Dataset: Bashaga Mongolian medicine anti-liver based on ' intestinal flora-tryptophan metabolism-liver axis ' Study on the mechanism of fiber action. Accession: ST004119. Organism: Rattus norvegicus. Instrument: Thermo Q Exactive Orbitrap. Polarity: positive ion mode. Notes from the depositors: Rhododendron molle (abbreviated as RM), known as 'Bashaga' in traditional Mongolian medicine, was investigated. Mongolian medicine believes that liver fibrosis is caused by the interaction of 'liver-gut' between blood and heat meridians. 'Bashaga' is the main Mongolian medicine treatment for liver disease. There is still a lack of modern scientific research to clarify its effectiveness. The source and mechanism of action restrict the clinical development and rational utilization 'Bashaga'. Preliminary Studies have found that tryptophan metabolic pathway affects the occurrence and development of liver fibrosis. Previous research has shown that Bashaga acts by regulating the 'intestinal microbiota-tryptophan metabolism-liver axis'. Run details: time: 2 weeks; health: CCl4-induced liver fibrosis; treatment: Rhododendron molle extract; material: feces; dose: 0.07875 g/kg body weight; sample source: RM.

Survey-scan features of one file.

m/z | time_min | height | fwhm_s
593.332 | 5.30 | 5.5e5 | 11
250.178 | 5.30 | 5.2e5 | 11
441.282 | 5.30 | 4.5e5 | 15
413.341 | 5.30 | 3.6e5 | 20
309.279 | 5.30 | 3.4e5 | 13
233.190 | 5.30 | 3.1e5 | 17
464.319 | 5.30 | 2.4e5 | 20
211.169 | 5.30 | 2.2e5 | 9
588.432 | 5.30 | 2.2e5 | 9
172.206 | 5.30 | 2.1e5 | 37
389.320 | 5.30 | 2.0e5 | 11
227.179 | 5.30 | 1.8e5 | 11
363.300 | 5.34 | 1.3e6 | 15
517.315 | 5.34 | 1.3e6 | 11
489.357 | 5.34 | 1.0e6 | 11
499.304 | 5.34 | 9.3e5 | 30
467.315 | 5.34 | 8.3e5 | 17
193.159 | 5.34 | 6.8e5 | 15
219.174 | 5.34 | 6.5e5 | 24
385.237 | 5.34 | 5.9e5 | 15
259.206 | 5.34 | 3.3e5 | 11
284.657 | 5.34 | 3.1e5 | 13
395.331 | 5.34 | 2.8e5 | 15
482.348 | 5.34 | 2.7e5 | 11
137.096 | 5.34 | 1.7e5 | 11
280.263 | 5.38 | 2.4e6 | 22
298.274 | 5.38 | 2.3e6 | 15
295.227 | 5.38 | 2.3e6 | 22
286.274 | 5.38 | 1.9e6 | 13
433.331 | 5.38 | 1.4e6 | 13
383.240 | 5.38 | 1.2e6 | 9
910.723 | 5.38 | 6.7e5 | 9
505.298 | 5.38 | 5.4e5 | 13
444.369 | 5.38 | 2.8e5 | 9
404.327 | 5.41 | 1.1e6 | 11
277.667 | 5.41 | 6.4e5 | 13
272.258 | 5.41 | 4.2e5 | 11
312.290 | 5.41 | 3.5e5 | 9
409.256 | 5.41 | 3.2e5 | 17
474.357 | 5.41 | 2.4e5 | 15
407.241 | 5.41 | 1.8e5 | 21
412.254 | 5.45 | 1.4e6 | 9
242.284 | 5.45 | 8.2e5 | 15
295.190 | 5.45 | 6.8e5 | 9
310.274 | 5.45 | 6.0e5 | 13
508.336 | 5.45 | 5.5e5 | 9
688.374 | 5.45 | 5.0e5 | 13
448.389 | 5.45 | 4.1e5 | 17
693.329 | 5.45 | 3.5e5 | 15
200.229 | 5.45 | 3.0e5 | 30
518.278 | 5.45 | 2.6e5 | 13
427.356 | 5.45 | 2.2e5 | 19
102.533 | 5.45 | 1.7e5 | 52
429.261 | 5.48 | 1.8e6 | 11
427.321 | 5.48 | 1.5e6 | 17
371.327 | 5.48 | 1.5e6 | 11
123.041 | 5.48 | 1.2e6 | 110
426.322 | 5.48 | 9.5e5 | 9
359.326 | 5.48 | 9.4e5 | 6
531.366 | 5.48 | 8.9e5 | 22
461.362 | 5.48 | 8.3e5 | 9
529.350 | 5.48 | 7.3e5 | 24
451.317 | 5.48 | 6.9e5 | 9
192.976 | 5.48 | 6.4e5 | 19
393.308 | 5.48 | 6.0e5 | 15
111.541 | 5.48 | 6.0e5 | 89
237.185 | 5.48 | 5.4e5 | 17
533.345 | 5.48 | 5.4e5 | 22
412.233 | 5.48 | 5.2e5 | 21
412.291 | 5.48 | 4.6e5 | 13
172.956 | 5.48 | 4.5e5 | 52
263.200 | 5.48 | 4.4e5 | 19
579.350 | 5.48 | 4.4e5 | 17
515.335 | 5.48 | 4.4e5 | 28
531.274 | 5.48 | 4.2e5 | 11
679.438 | 5.48 | 3.7e5 | 19
377.231 | 5.48 | 3.7e5 | 13
533.381 | 5.48 | 3.5e5 | 28
164.067 | 5.48 | 3.5e5 | 54
217.159 | 5.48 | 3.4e5 | 15
509.308 | 5.48 | 3.3e5 | 17
547.324 | 5.48 | 2.9e5 | 47
549.340 | 5.48 | 2.6e5 | 26
527.335 | 5.48 | 2.6e5 | 39
124.039 | 5.48 | 2.3e5 | 50
447.346 | 5.48 | 2.3e5 | 24
463.267 | 5.48 | 2.2e5 | 24
437.302 | 5.52 | 2.0e6 | 11
223.133 | 5.52 | 1.6e6 | 11
447.310 | 5.52 | 1.2e6 | 15
324.201 | 5.52 | 1.2e6 | 13
419.290 | 5.52 | 1.1e6 | 9
617.330 | 5.52 | 1.1e6 | 9
372.243 | 5.52 | 1.1e6 | 9
370.295 | 5.52 | 1.0e6 | 11
394.295 | 5.52 | 1.0e6 | 9
416.315 | 5.52 | 9.2e5 | 9
462.236 | 5.52 | 9.0e5 | 9
522.379 | 5.52 | 8.2e5 | 9
329.157 | 5.52 | 7.4e5 | 11
277.180 | 5.52 | 5.2e5 | 15
473.289 | 5.52 | 5.1e5 | 9
194.975 | 5.52 | 4.1e5 | 23
489.245 | 5.52 | 3.9e5 | 23
109.522 | 5.52 | 3.6e5 | 39
307.227 | 5.52 | 3.4e5 | 28
602.410 | 5.52 | 3.1e5 | 9
423.361 | 5.52 | 2.8e5 | 22
488.307 | 5.52 | 2.6e5 | 21
460.313 | 5.52 | 2.5e5 | 28
186.981 | 5.52 | 2.4e5 | 30
153.011 | 5.52 | 2.3e5 | 48
112.520 | 5.52 | 2.0e5 | 30
346.332 | 5.56 | 5.3e5 | 11
519.277 | 5.56 | 5.2e5 | 11
162.055 | 5.56 | 4.2e5 | 28
517.350 | 5.56 | 4.1e5 | 21
514.322 | 5.59 | 9.9e5 | 13
445.294 | 5.59 | 6.4e5 | 32
403.247 | 5.59 | 6.0e5 | 13
369.261 | 5.59 | 5.5e5 | 17
620.318 | 5.59 | 4.8e5 | 15
313.321 | 5.59 | 4.4e5 | 11
491.298 | 5.59 | 3.8e5 | 21
533.308 | 5.59 | 3.4e5 | 23
149.953 | 5.59 | 2.9e5 | 95
519.330 | 5.59 | 1.9e5 | 13
201.164 | 5.63 | 2.4e6 | 11
326.305 | 5.63 | 2.4e6 | 8
163.148 | 5.63 | 2.3e6 | 11
358.258 | 5.63 | 2.2e6 | 11
332.316 | 5.63 | 2.1e6 | 15
599.414 | 5.63 | 2.1e6 | 6
437.337 | 5.63 | 1.8e6 | 11
501.320 | 5.63 | 1.8e6 | 17
785.591 | 5.63 | 1.7e6 | 13
301.216 | 5.63 | 1.6e6 | 11
185.133 | 5.63 | 1.5e6 | 11
443.241 | 5.63 | 1.5e6 | 8
249.185 | 5.63 | 1.5e6 | 17
823.538 | 5.63 | 1.4e6 | 6
488.246 | 5.63 | 1.4e6 | 8
472.274 | 5.63 | 1.4e6 | 13
373.200 | 5.63 | 1.3e6 | 13
616.406 | 5.63 | 1.3e6 | 8
824.541 | 5.63 | 1.3e6 | 6
490.246 | 5.63 | 1.2e6 | 11
297.257 | 5.63 | 1.2e6 | 11
464.357 | 5.63 | 1.2e6 | 11
805.528 | 5.63 | 1.2e6 | 6
193.122 | 5.63 | 1.1e6 | 11
169.122 | 5.63 | 1.1e6 | 11
391.210 | 5.63 | 1.1e6 | 8
131.086 | 5.63 | 1.1e6 | 11
454.262 | 5.63 | 1.0e6 | 6
229.159 | 5.63 | 1.0e6 | 17
262.188 | 5.63 | 9.8e5 | 13
167.107 | 5.63 | 9.8e5 | 11
209.154 | 5.63 | 9.1e5 | 21
287.200 | 5.63 | 8.8e5 | 17
398.305 | 5.63 | 8.3e5 | 11
173.133 | 5.63 | 8.2e5 | 21
315.232 | 5.63 | 7.6e5 | 8
327.268 | 5.63 | 7.1e5 | 11
493.314 | 5.63 | 6.8e5 | 15
498.326 | 5.63 | 6.0e5 | 15
628.932 | 5.63 | 6.0e5 | 15
123.117 | 5.63 | 5.8e5 | 11
513.319 | 5.63 | 5.8e5 | 15
273.185 | 5.63 | 5.8e5 | 8
563.355 | 5.63 | 5.4e5 | 15
600.933 | 5.63 | 5.4e5 | 8
467.277 | 5.63 | 5.3e5 | 11
535.324 | 5.63 | 5.3e5 | 17
205.159 | 5.63 | 5.1e5 | 13
362.327 | 5.63 | 5.0e5 | 11
489.282 | 5.63 | 2.9e5 | 28
584.327 | 5.63 | 2.3e5 | 23
121.101 | 5.66 | 2.2e6 | 11
159.117 | 5.66 | 1.9e6 | 11
257.226 | 5.66 | 1.8e6 | 11
357.242 | 5.66 | 1.7e6 | 11
447.219 | 5.66 | 1.6e6 | 8
308.295 | 5.66 | 1.3e6 | 8
145.101 | 5.66 | 1.3e6 | 13
187.148 | 5.66 | 1.2e6 | 13
105.070 | 5.66 | 1.2e6 | 11
107.086 | 5.66 | 1.2e6 | 8
497.324 | 5.66 | 1.0e6 | 19
291.232 | 5.66 | 9.6e5 | 8
217.195 | 5.66 | 9.0e5 | 11
211.148 | 5.66 | 8.9e5 | 8
177.127 | 5.66 | 8.1e5 | 13
151.112 | 5.66 | 7.8e5 | 11
163.112 | 5.66 | 7.8e5 | 13
189.127 | 5.66 | 5.9e5 | 21
405.770 | 5.66 | 5.7e5 | 8
257.190 | 5.66 | 5.4e5 | 17
215.143 | 5.66 | 5.2e5 | 15
245.226 | 5.66 | 5.0e5 | 8
